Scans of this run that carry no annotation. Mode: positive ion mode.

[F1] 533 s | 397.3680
86.095:10 101.094:12 109.099:10 169.158:11 183.172:10 225.168:11 309.256:27 309.312:100 310.325:16 395.370:19

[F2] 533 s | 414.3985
95.067:21 109.103:20 193.113:17 291.284:27 291.312:41 309.311:100 310.309:25 311.334:20 369.351:15 412.301:14

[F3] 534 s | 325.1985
267.097:9 268.939:7 269.134:13 306.310:13 309.225:4 323.204:9 323.291:9 325.196:100

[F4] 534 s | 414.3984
138.138:13 183.171:16 199.210:16 225.230:14 291.300:20 299.148:18 309.305:100 310.320:53 311.298:16 378.200:16

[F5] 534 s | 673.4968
229.184:3 279.224:3 335.178:5 335.224:11 391.244:4 392.238:4 495.396:2 670.503:2 671.495:12 673.500:100

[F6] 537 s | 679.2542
235.205:11 337.106:100 365.133:84 366.141:41 496.268:10 663.436:10 675.494:11 676.453:9 676.499:18 677.507:13

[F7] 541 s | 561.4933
139.116:15 181.122:15 189.177:14 265.253:19 277.224:41 293.257:18 351.248:15 463.261:15 559.449:32 561.497:100

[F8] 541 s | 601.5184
151.107:67 163.150:74 233.155:55 295.212:49 321.232:84 365.125:71 373.352:52 503.448:56 583.512:48 599.471:100

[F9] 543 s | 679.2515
212.203:8 337.105:47 338.106:7 365.134:100 366.148:22 675.524:6 676.501:6 676.530:7 677.477:7 677.514:7

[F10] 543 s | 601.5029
177.162:31 199.148:29 259.206:25 317.176:42 319.215:39 320.221:30 321.247:53 365.135:99 599.406:34 599.463:100

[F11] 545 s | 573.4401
184.115:9 201.154:7 277.196:12 291.187:18 319.217:11 337.085:12 337.109:10 365.142:17 571.433:11 573.448:100

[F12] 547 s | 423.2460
180.984:100 198.996:43 237.057:86 239.137:27 293.104:30 311.129:30 349.166:26 367.179:62 421.324:32 423.242:78

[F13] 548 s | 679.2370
107.089:3 337.022:3 337.104:40 338.111:8 365.066:9 365.135:100 366.132:15 395.261:4 676.533:10 677.531:7

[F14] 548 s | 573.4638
233.117:56 233.174:69 260.102:46 261.228:48 317.216:59 319.217:87 337.113:96 365.143:100 407.275:47 435.402:51

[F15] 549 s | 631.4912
95.080:15 311.255:20 337.264:20 370.278:11 424.375:11 615.486:23 616.499:12 629.448:35 629.482:46 631.495:100

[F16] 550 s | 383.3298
91.054:9 157.103:8 185.133:7 248.225:7 253.186:7 261.254:11 273.267:11 368.344:9 381.262:8 383.329:100

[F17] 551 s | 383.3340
163.109:38 203.080:40 228.186:58 247.216:100 312.323:49 349.233:53 364.325:57 365.240:59 381.085:65 381.128:72

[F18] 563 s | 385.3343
119.063:69 177.178:49 222.058:40 230.199:62 245.186:54 339.320:39 344.332:39 365.230:100 368.342:32 383.319:60

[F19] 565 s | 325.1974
181.106:14 243.162:13 267.360:4 325.201:100

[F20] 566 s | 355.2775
353.072:65 353.160:98 353.237:85 353.370:100

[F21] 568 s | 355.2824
222.059:100 256.838:24 353.210:67 353.298:78 353.321:67

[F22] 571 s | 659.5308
211.123:6 321.243:6 340.270:8 341.298:6 366.260:7 375.242:6 435.367:6 517.331:7 657.501:100 657.571:7

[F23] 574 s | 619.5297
165.134:15 167.130:15 175.138:24 227.192:24 323.301:18 369.196:16 563.340:17 601.518:100 602.515:56 617.506:48

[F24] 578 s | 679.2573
163.062:2 243.088:2 337.040:3 337.102:46 338.105:13 365.136:100 366.136:26 676.292:2 676.478:3

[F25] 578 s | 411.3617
97.067:8 107.079:9 130.051:10 181.077:8 187.112:6 197.143:10 201.124:8 239.182:8 275.246:11 411.356:100

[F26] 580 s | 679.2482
101.075:2 279.225:3 337.038:3 337.106:38 338.112:7 339.077:2 365.030:4 365.137:100 366.098:3 366.141:15

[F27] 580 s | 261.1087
256.865:5 261.109:100

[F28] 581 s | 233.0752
233.079:100

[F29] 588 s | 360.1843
105.031:13 162.095:9 163.038:10 163.068:100 164.010:11 199.100:14 222.915:10 309.208:14 338.891:18 343.148:8

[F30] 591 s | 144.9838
103.956:7 121.967:100 122.113:4 122.962:8 144.987:72

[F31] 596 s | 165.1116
107.047:28 124.088:100 125.089:9 125.110:21 147.076:28 148.090:27 165.109:98

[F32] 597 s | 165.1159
124.091:10 148.083:7 149.057:8 151.038:10 153.977:7 165.115:100

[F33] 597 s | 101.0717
97.511:15 101.071:100

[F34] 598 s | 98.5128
78.000:29 87.006:100 90.919:25 90.942:20 92.949:25 96.014:41 97.007:25

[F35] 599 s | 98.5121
87.001:11 87.999:75 95.983:67 96.012:100 97.005:43

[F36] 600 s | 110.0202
78.000:8 86.011:9 87.004:86 90.002:7 90.952:6 96.014:11 98.016:17 99.014:100 99.949:16 110.017:29

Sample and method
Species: Homo sapiens
MS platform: maXis
Preparation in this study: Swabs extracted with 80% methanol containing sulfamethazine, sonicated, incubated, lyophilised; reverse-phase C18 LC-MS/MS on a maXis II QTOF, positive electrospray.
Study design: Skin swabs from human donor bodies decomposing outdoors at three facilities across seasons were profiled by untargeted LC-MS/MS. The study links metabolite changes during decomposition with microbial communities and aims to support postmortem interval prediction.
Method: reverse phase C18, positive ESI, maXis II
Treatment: decomposition of donor body outdoors
Extract: 80% methanol
Material: skin swab
Clinical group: deceased
Project: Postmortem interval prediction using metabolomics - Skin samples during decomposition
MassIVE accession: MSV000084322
